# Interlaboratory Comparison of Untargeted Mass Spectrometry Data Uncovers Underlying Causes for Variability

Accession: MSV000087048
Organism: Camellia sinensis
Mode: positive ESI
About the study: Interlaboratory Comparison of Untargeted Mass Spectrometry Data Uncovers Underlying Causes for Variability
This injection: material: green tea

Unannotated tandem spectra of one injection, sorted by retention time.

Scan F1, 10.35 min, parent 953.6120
952.5673,812;952.6632,52;953.5789,10000;953.6771,1184;953.7922,56

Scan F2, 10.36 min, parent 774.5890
184.0740,8833;185.0769,594;615.4956,363;756.5535,10000;757.5569,4812;758.5605,1267;759.5609,269

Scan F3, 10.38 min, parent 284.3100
240.2343,10000

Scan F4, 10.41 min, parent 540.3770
371.1628,10000

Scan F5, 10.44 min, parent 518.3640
517.3743,199;517.4402,118;518.2732,60;518.3427,10000;518.4092,340;518.8440,5854

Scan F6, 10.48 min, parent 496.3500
371.1617,10000;401.2200,3534;455.3064,3852;457.3291,3489

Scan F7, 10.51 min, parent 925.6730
925.5399,154;925.6424,10000;925.7315,306

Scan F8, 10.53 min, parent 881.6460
799.5305,10000;800.5359,3127

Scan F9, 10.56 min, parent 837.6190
837.5042,89;837.5897,10000;837.6776,270

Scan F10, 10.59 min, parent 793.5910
184.0737,8240;335.2578,2198;337.2739,1989;597.4853,1377;615.4965,2084;616.4985,1047;778.5358,10000;779.5402,3032

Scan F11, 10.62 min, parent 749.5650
748.5900,69;749.4620,90;749.5385,10000;749.6198,341

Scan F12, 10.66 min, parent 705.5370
607.3918,7665;608.3923,5656;663.4544,10000
